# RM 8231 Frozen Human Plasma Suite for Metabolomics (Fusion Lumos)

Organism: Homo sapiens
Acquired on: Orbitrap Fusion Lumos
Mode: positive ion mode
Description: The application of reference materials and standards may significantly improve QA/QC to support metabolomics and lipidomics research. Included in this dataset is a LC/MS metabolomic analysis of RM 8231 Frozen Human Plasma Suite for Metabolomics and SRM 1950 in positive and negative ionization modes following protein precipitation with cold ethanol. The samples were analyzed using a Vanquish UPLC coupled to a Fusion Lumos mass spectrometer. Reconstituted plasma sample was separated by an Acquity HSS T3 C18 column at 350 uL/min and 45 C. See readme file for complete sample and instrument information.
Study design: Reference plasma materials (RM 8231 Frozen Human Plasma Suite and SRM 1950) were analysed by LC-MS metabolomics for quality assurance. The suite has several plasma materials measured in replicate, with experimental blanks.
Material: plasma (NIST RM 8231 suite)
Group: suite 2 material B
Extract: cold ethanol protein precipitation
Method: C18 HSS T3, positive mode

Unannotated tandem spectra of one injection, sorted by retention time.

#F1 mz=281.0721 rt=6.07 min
- big peaks (over 30%): 257.0720
- mid-size peaks (10 to 30%): 239.0616; 267.0564
- small peaks (up to 10%): 221.0520; 249.0461; 271.0114

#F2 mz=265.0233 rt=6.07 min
- big peaks (over 30%): 257.0717
- mid-size peaks (10 to 30%): 239.0612
- small peaks (up to 10%): 221.0511; 255.0388; 257.0439

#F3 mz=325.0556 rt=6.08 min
- big peaks (over 30%): 84.9590; 255.0389; 273.0496; 283.0341
- mid-size peaks (10 to 30%): 56.9644; 98.9857; 102.9697; 116.9962; 144.9910; 163.0017; 237.0284; 246.0337; 265.0227; 292.9854; 310.9956
- small peaks (up to 10%): 112.9910; 131.0014; 297.0575

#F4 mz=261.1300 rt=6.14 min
- big peaks (over 30%): 261.1295
- mid-size peaks (10 to 30%): 84.9590; 149.0223; 188.9548; 206.9657
- small peaks (up to 10%): 56.9644; 95.0474; 116.9856; 121.1014; 145.1003; 155.0013; 160.9600; 165.8067; 201.0068; 219.0168

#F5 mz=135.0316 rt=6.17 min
- big peaks (over 30%): 56.9643; 84.9589
- mid-size peaks (10 to 30%): 102.9694
- small peaks (up to 10%): 70.9796; 88.9897; 107.0000

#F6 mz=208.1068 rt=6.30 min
- big peaks (over 30%): 56.9643; 84.9591
- mid-size peaks (10 to 30%): 56.9031; 187.0277

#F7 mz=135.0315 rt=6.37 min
- big peaks (over 30%): 56.9643; 84.9590
- mid-size peaks (10 to 30%): 102.9694
- small peaks (up to 10%): 70.9796; 79.0536; 88.9897; 107.0000

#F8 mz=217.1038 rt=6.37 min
- big peaks (over 30%): 56.9643; 133.0163; 191.0580
- mid-size peaks (10 to 30%): 112.9902; 115.0058; 131.0007; 149.0112; 151.0268; 189.0424
- small peaks (up to 10%): 70.9798; 84.9590; 147.0319; 171.0320; 207.0530; 209.0686

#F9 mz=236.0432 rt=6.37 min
- big peaks (over 30%): 56.9643; 133.0163; 191.0580
- mid-size peaks (10 to 30%): 84.9589; 112.9902; 115.0058; 131.0007; 149.0110; 151.0269; 189.0425; 207.0533; 209.0684
- small peaks (up to 10%): 57.0694; 70.9797; 147.0319; 165.0429; 171.0325; 236.0431

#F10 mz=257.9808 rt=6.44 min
- big peaks (over 30%): 62.9812; 125.9349; 194.0177
- mid-size peaks (10 to 30%): 155.0330; 166.0228
- small peaks (up to 10%): 57.0695; 184.0325; 257.9797

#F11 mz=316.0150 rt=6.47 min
- big peaks (over 30%): 178.0166; 180.0323; 196.0271; 206.0117; 224.0220; 287.9841
- mid-size peaks (10 to 30%): 56.9643; 160.0062; 162.0217; 190.0166; 198.0426; 208.0266; 242.0328; 269.9736; 305.9945
- small peaks (up to 10%): 132.0438; 188.0020; 226.0378

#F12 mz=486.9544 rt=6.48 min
- big peaks (over 30%): 227.9933; 246.0039
- mid-size peaks (10 to 30%): 96.9567; 230.0083; 291.9549; 309.9651; 359.0290
- small peaks (up to 10%): 132.0429; 253.9628; 331.0341; 380.0253; 435.9098

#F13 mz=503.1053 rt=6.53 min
- big peaks (over 30%): 91.0568; 149.0440; 167.0545; 299.0599
- mid-size peaks (10 to 30%): 73.0463; 239.0935; 281.0506; 344.9740; 359.0262; 415.0340
- small peaks (up to 10%): 244.9754; 283.0298; 317.0118; 374.0313; 392.0416

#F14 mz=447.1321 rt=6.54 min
- big peaks (over 30%): 235.0742; 261.0536; 279.0639
- mid-size peaks (10 to 30%): 192.0323; 217.0639; 275.0691; 293.0796
- small peaks (up to 10%): 56.9645; 206.0479; 210.0427; 224.0583; 233.0587; 243.0444; 249.0899; 316.0591; 402.1108; 430.1052; 447.1317

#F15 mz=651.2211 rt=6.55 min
- big peaks (over 30%): 261.0536; 279.0639; 447.1319
- mid-size peaks (10 to 30%): 217.0639; 243.0434; 430.1053
- small peaks (up to 10%): 188.0700; 235.0746; 316.0591; 402.1108

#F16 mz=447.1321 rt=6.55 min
- big peaks (over 30%): 217.0639; 261.0537; 262.0568; 279.0642; 280.0673
- mid-size peaks (10 to 30%): 174.0218; 218.0670; 235.0744; 243.0435; 244.0466; 403.1143
- small peaks (up to 10%): 175.0250; 192.0324; 215.0483; 216.0514; 236.0777; 317.0627; 431.1088

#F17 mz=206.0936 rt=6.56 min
- big peaks (over 30%): 119.0677; 145.0833; 147.0625; 189.0732
- mid-size peaks (10 to 30%): 118.0642; 133.0833; 144.0762; 146.0592; 160.0942; 171.0626
- small peaks (up to 10%): 116.0570; 118.0729; 131.0679; 132.0799; 143.0681

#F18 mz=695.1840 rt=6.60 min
- big peaks (over 30%): 249.0598; 469.1147
- mid-size peaks (10 to 30%): 283.0355; 339.0481; 380.0493; 491.0979; 509.1072
- small peaks (up to 10%): 125.8744; 398.0483; 695.1808

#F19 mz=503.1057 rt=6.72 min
- big peaks (over 30%): 73.0460; 149.0436; 167.0542; 299.0602
- mid-size peaks (10 to 30%): 91.0564; 239.0935; 281.0499; 344.9744; 359.0268; 415.0353
- small peaks (up to 10%): 107.9660; 221.0837; 283.0300; 326.9659

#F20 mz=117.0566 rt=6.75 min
- big peaks (over 30%): 56.9643; 84.9590
- mid-size peaks (10 to 30%): 102.9695; 117.0564
- small peaks (up to 10%): 89.0378; 90.0457; 115.0534

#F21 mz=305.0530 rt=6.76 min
- big peaks (over 30%): 56.9643; 151.0269; 177.0426; 195.0532; 235.0845
- mid-size peaks (10 to 30%): 133.0164; 169.0378; 221.0690; 265.0581; 305.0545
- small peaks (up to 10%): 70.9797; 79.0535; 81.0691; 165.0430; 207.0530; 209.0689; 247.0478; 279.0743

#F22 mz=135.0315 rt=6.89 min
- big peaks (over 30%): 56.9643; 84.9589
- mid-size peaks (10 to 30%): 102.9694
- small peaks (up to 10%): 70.9796; 88.9897; 107.0000

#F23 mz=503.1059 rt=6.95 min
- big peaks (over 30%): 91.0568; 149.0439; 167.0545; 299.0600; 344.9742
- mid-size peaks (10 to 30%): 73.0463; 239.0935; 281.0500; 359.0259; 415.0344
- small peaks (up to 10%): 283.0286; 326.9649; 341.2350; 349.1298

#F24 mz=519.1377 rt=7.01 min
- big peaks (over 30%): 167.0541; 299.0600
- mid-size peaks (10 to 30%): 73.0460; 91.0564; 149.0437; 281.0503; 344.9745
- small peaks (up to 10%): 223.0631; 225.0412; 239.0930; 283.0289; 326.9648; 359.0258; 415.0350

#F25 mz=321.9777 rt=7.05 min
- big peaks (over 30%): 242.0209
- mid-size peaks (10 to 30%): 56.9643; 226.9974
- small peaks (up to 10%): 159.0763; 202.0043

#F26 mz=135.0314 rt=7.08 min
- big peaks (over 30%): 56.9643; 84.9590
- mid-size peaks (10 to 30%): 102.9695
- small peaks (up to 10%): 70.9796; 88.9898; 107.0000

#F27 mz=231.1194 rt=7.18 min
- big peaks (over 30%): 84.9589; 231.1188
- mid-size peaks (10 to 30%): 56.9643; 217.0572
- small peaks (up to 10%): 55.0538; 57.0695; 72.0804; 102.9694; 105.0028; 147.0122; 158.9274; 161.0291; 176.9370; 189.0613; 199.0445; 203.0381; 216.9486; 217.0031

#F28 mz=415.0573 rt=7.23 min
- big peaks (over 30%): 73.0460; 91.0564; 313.0618; 344.9748
- mid-size peaks (10 to 30%): 288.9889; 295.0523; 307.0000; 313.2034; 331.0725; 331.2136; 401.0414
- small peaks (up to 10%): 198.9944; 217.0047; 245.0000; 270.9797; 326.9659; 357.0509; 375.0631

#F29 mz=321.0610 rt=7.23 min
- big peaks (over 30%): 251.0919; 269.1022
- mid-size peaks (10 to 30%): 56.9643; 183.0297; 227.0189; 239.0922
- small peaks (up to 10%): 96.9565; 98.9834; 165.0189; 179.1442; 199.0240; 209.0083; 239.0644; 247.8367; 263.8401; 295.0810

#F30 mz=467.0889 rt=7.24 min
- big peaks (over 30%): 285.0673; 329.0571; 353.1298; 371.1404; 373.0468; 391.0571; 415.1297
- mid-size peaks (10 to 30%): 217.0050; 260.9947; 267.0567; 283.0516; 301.0624; 303.0777; 335.1191; 347.0676; 355.0376; 397.1191; 467.0916

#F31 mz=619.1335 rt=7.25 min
- big peaks (over 30%): 251.0919; 269.1024; 353.1296; 395.0288; 419.1017; 437.1121; 507.0805; 549.1653; 619.1326
- mid-size peaks (10 to 30%): 175.0331; 371.1412; 401.0931; 413.0355; 415.1303; 461.1868; 505.1752; 525.0848; 531.1523

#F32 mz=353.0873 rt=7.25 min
- big peaks (over 30%): 269.1023
- mid-size peaks (10 to 30%): 239.0919; 251.0920; 283.1181; 339.0714; 339.2194
- small peaks (up to 10%): 183.0294; 227.0194; 295.0816; 303.0780

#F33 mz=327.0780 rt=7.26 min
- big peaks (over 30%): 175.0332
- mid-size peaks (10 to 30%): 56.9643; 313.2038
- small peaks (up to 10%): 55.0540; 57.0694; 69.0696; 95.0845; 161.0474; 179.0582; 217.0052; 235.0150; 313.0648

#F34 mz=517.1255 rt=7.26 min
- big peaks (over 30%): 353.1305; 373.0468; 391.0573; 415.1315; 485.0992; 503.1090
- mid-size peaks (10 to 30%): 175.0325; 335.1198; 355.0349; 371.1418; 397.1183; 467.0917
- small peaks (up to 10%): 52.0631; 315.1139; 335.4007; 340.7244; 347.0648; 507.1332

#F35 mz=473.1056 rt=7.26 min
- big peaks (over 30%): 175.0333; 176.0366
- small peaks (up to 10%): 404.1412

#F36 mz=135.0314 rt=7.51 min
- big peaks (over 30%): 56.9643; 84.9590
- mid-size peaks (10 to 30%): 102.9695
- small peaks (up to 10%): 70.9796; 88.9898; 107.0001

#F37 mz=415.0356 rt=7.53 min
- big peaks (over 30%): 73.0461; 91.0565; 313.2040; 344.9750
- mid-size peaks (10 to 30%): 331.2145; 415.0352
- small peaks (up to 10%): 61.0099; 107.9660; 129.8858; 295.1931; 326.9679

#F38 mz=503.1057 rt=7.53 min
- big peaks (over 30%): 149.0438; 167.0544; 299.0603; 344.9750
- mid-size peaks (10 to 30%): 73.0461; 91.0566; 239.0937; 281.0503; 359.0267; 415.0352
- small peaks (up to 10%): 107.9662; 221.0828; 283.0294; 326.9645; 349.1312

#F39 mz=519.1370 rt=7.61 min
- big peaks (over 30%): 167.0542; 299.0602
- mid-size peaks (10 to 30%): 73.0461; 91.0565; 149.0438; 281.0508; 344.9746
- small peaks (up to 10%): 107.9660; 223.0618; 225.0417; 239.0934; 283.0292; 359.0268; 406.9880; 415.0344

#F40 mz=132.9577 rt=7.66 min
- big peaks (over 30%): 68.9816; 86.9920; 105.0024
- mid-size peaks (10 to 30%): 119.0180; 123.0129
- small peaks (up to 10%): 56.9418; 72.9365; 86.0957; 91.0233; 91.0534; 101.0074; 104.9070; 105.0690

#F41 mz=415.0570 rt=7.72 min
- big peaks (over 30%): 73.0461; 91.0566; 313.2036; 331.0726; 344.9749
- mid-size peaks (10 to 30%): 192.0320; 210.0426; 236.0217; 254.0322; 288.9897; 306.9994; 313.0618; 331.2140; 349.0816; 401.0424
- small peaks (up to 10%): 244.9978; 326.9661; 387.0955

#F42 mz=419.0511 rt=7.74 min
- big peaks (over 30%): 258.0038; 276.0142
- mid-size peaks (10 to 30%): 419.0508
- small peaks (up to 10%): 232.0244; 290.0300; 393.0718

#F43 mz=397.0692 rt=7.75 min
- big peaks (over 30%): 192.0324; 193.0357; 210.0428; 211.0461; 236.0221; 237.0253; 254.0326; 255.0357
- mid-size peaks (10 to 30%): 56.9645; 105.0328; 228.0533; 229.0566; 328.1034
- small peaks (up to 10%): 174.0219; 210.0199; 218.0128; 219.0154; 272.0423

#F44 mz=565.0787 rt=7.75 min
- big peaks (over 30%): 453.0264; 565.0784
- mid-size peaks (10 to 30%): 291.9789; 309.9899; 422.0417; 471.0368
- small peaks (up to 10%): 365.0461; 378.0528; 383.0573; 404.0317; 409.0362; 427.0471; 435.0170

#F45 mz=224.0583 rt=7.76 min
- big peaks (over 30%): 56.9645; 210.0430
- mid-size peaks (10 to 30%): 192.0327
- small peaks (up to 10%): 62.9814; 70.9800; 180.0386; 224.0577

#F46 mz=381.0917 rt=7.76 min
- big peaks (over 30%): 118.0640; 311.1226; 329.1331
- mid-size peaks (10 to 30%): 105.0325
- small peaks (up to 10%): 194.0651; 202.0455; 212.0751; 236.0224; 251.0913; 254.0321; 269.1015

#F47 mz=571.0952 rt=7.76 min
- big peaks (over 30%): 258.0035; 276.0140; 419.0505
- mid-size peaks (10 to 30%): 175.0330; 224.0278; 393.0718; 571.0931
- small peaks (up to 10%): 375.0650; 428.0460; 437.0623; 459.0409

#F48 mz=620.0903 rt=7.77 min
- big peaks (over 30%): 258.0037; 276.0139; 419.0508
- mid-size peaks (10 to 30%): 175.0329; 224.0280; 393.0716; 459.0415; 620.0906
- small peaks (up to 10%): 257.9734; 375.0585; 415.0547; 437.0608; 438.1131; 550.1700

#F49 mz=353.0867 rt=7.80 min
- big peaks (over 30%): 251.0919; 269.1025
- mid-size peaks (10 to 30%): 321.2089; 339.0712; 339.2195
- small peaks (up to 10%): 56.9643; 227.0193; 239.0925; 285.0653

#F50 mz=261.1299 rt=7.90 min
- big peaks (over 30%): 261.1296
- mid-size peaks (10 to 30%): 56.9643; 84.9590; 149.0223
- small peaks (up to 10%): 91.0536; 107.0841; 109.0635; 144.0497; 155.0005; 173.0099; 188.9534; 189.0057; 199.8486; 201.0053; 206.9656; 219.0166; 228.9996; 237.2143

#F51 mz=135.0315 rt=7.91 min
- big peaks (over 30%): 56.9643; 84.9590
- mid-size peaks (10 to 30%): 70.9797; 102.9694
- small peaks (up to 10%): 88.9898; 107.0001

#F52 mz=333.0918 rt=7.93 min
- big peaks (over 30%): 219.0968; 220.0808; 261.1073; 279.1180
- mid-size peaks (10 to 30%): 202.0703; 237.1071; 238.0912; 243.0970
- small peaks (up to 10%): 144.0797; 215.0510; 275.1090; 289.1028

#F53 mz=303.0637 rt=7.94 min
- big peaks (over 30%): 56.9644; 91.0535; 97.9906; 116.0011; 134.0116; 198.0245; 206.0479; 218.0479; 259.0744; 277.0849
- mid-size peaks (10 to 30%): 158.0115; 191.0369; 224.0582; 236.0586; 260.0584; 281.0689; 294.0592; 303.0639

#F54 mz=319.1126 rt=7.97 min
- big peaks (over 30%): 56.9643; 219.0966; 220.0807; 261.1065; 261.1306; 279.1183
- mid-size peaks (10 to 30%): 91.0537; 98.9836; 192.0318; 202.0698; 230.2301; 237.1066; 238.0905; 243.0960; 259.0734; 277.0839; 281.0679
- small peaks (up to 10%): 57.0224

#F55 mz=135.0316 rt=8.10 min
- big peaks (over 30%): 56.9643; 84.9589
- mid-size peaks (10 to 30%): 70.9796; 102.9694
- small peaks (up to 10%): 88.9898; 107.0000

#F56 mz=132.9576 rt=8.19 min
- big peaks (over 30%): 68.9815; 86.9920; 105.0024
- mid-size peaks (10 to 30%): 119.0180; 123.0129
- small peaks (up to 10%): 56.9418; 72.9364; 86.0957; 91.0233; 91.0534; 101.0076; 104.9070; 105.0690

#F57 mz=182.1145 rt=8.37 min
- big peaks (over 30%): 167.0721
- mid-size peaks (10 to 30%): 84.9589
- small peaks (up to 10%): 55.9339; 56.9642; 72.9365; 80.0488; 85.9624; 90.9469; 91.9550; 121.9929; 124.0499; 125.0531; 136.0085; 140.0032; 150.0261; 154.0187; 154.0856; 164.0416

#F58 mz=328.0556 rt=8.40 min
- big peaks (over 30%): 101.9489; 119.9593
- mid-size peaks (10 to 30%): 137.9699; 314.0391
- small peaks (up to 10%): 72.0800; 155.9804; 272.0889; 282.0735

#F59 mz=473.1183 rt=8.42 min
- big peaks (over 30%): 84.9589; 297.0494
- mid-size peaks (10 to 30%): 279.0393; 315.0599
- small peaks (up to 10%): 102.9692

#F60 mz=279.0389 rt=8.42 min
- big peaks (over 30%): 84.9589; 253.0769; 271.0876
- mid-size peaks (10 to 30%): 73.0461; 91.0564; 266.9980
- small peaks (up to 10%): 55.0538; 56.9643; 57.0693; 67.0538; 86.9553; 95.0846; 102.9697; 193.0702; 195.0861; 198.0706; 235.0670; 265.0211

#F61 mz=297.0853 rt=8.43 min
- big peaks (over 30%): 84.9590
- mid-size peaks (10 to 30%): 273.0858; 283.0293
- small peaks (up to 10%): 56.9644; 102.9695; 255.0751; 266.9979; 283.0696; 285.0445

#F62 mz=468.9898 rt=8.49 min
- big peaks (over 30%): 284.9706; 393.0278
- mid-size peaks (10 to 30%): 266.9600; 298.9861; 375.0177; 454.9755
- small peaks (up to 10%): 204.0058; 248.9497; 302.9823; 311.0556; 313.0714; 383.9331; 389.0338; 391.0107; 407.0431; 409.0068; 411.0257; 436.9665

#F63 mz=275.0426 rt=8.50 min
- big peaks (over 30%): 183.0492; 247.0111
- mid-size peaks (10 to 30%): 165.0389; 197.0649; 201.0598
- small peaks (up to 10%): 107.0484; 168.0258; 229.0012; 261.0269; 265.0219

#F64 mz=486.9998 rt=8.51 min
- big peaks (over 30%): 153.0278; 232.9845
- mid-size peaks (10 to 30%): 266.9604; 284.9696; 295.0242; 375.0192; 393.0246; 407.0899; 454.9697; 472.9832
- small peaks (up to 10%): 158.9391; 178.8541; 290.9590; 357.0040; 365.9211; 378.9884; 409.0040; 425.0998

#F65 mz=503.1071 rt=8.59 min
- big peaks (over 30%): 73.0464; 91.0568; 149.0441; 167.0546; 299.0602; 344.9743
- mid-size peaks (10 to 30%): 239.0937; 281.0504; 359.0267; 415.0352
- small peaks (up to 10%): 221.0828; 283.0290

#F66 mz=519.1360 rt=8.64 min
- big peaks (over 30%): 167.0542; 299.0602
- mid-size peaks (10 to 30%): 73.0460; 91.0564; 149.0436; 281.0503; 344.9748; 359.0265; 415.0353
- small peaks (up to 10%): 223.0629; 225.0414; 239.0934; 283.0290

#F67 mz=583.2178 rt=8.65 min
- big peaks (over 30%): 409.1827
- mid-size peaks (10 to 30%): 233.0682; 251.0783; 277.0945; 365.1461; 407.1868; 408.1899
- small peaks (up to 10%): 107.9659; 189.0421; 207.0529; 259.0838; 303.1096; 321.1204; 349.1798; 351.1889; 567.1933

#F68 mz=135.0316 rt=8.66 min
- big peaks (over 30%): 56.9643; 84.9589
- mid-size peaks (10 to 30%): 70.9796; 102.9694
- small peaks (up to 10%): 79.0535; 88.9898; 107.0000

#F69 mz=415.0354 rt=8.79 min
- big peaks (over 30%): 73.0460; 91.0564; 313.2031; 344.9748
- mid-size peaks (10 to 30%): 295.1938; 331.2139; 415.0351
- small peaks (up to 10%): 61.0098; 75.0253; 80.9469; 102.9780; 107.9659; 131.0008; 326.9650

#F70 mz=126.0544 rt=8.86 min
- big peaks (over 30%): 80.0488; 108.0435; 126.0540
- mid-size peaks (10 to 30%): 53.0382; 55.0538; 56.0490; 70.0645; 81.0328; 83.0723; 84.0437; 98.0591
- small peaks (up to 10%): 61.9274; 68.0491; 69.0567; 82.0644; 84.0801; 98.0956; 108.0517

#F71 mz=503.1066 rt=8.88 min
- big peaks (over 30%): 91.0568; 167.0546; 299.0600; 344.9743
- mid-size peaks (10 to 30%): 73.0464; 149.0441; 239.0937; 281.0504; 359.0263; 415.0337
- small peaks (up to 10%): 107.9663; 221.0839; 283.0290

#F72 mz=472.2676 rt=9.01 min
- big peaks (over 30%): 472.2673
- mid-size peaks (10 to 30%): 107.9658
- small peaks (up to 10%): 121.1255; 144.1847; 170.9700; 213.1050

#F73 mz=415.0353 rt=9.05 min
- big peaks (over 30%): 73.0461; 91.0565; 344.9751
- mid-size peaks (10 to 30%): 313.2034; 331.2145; 415.0356
- small peaks (up to 10%): 61.0099; 80.9473; 107.9664; 167.0531; 295.1938; 326.9655

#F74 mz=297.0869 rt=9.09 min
- big peaks (over 30%): 84.9590; 283.0292; 285.0450
- mid-size peaks (10 to 30%): 266.9977
- small peaks (up to 10%): 56.9644; 67.0536; 69.0694; 91.0572; 95.0851; 98.9751; 102.9695; 120.1270; 146.0898; 200.0343; 269.0116; 289.0960; 297.0840
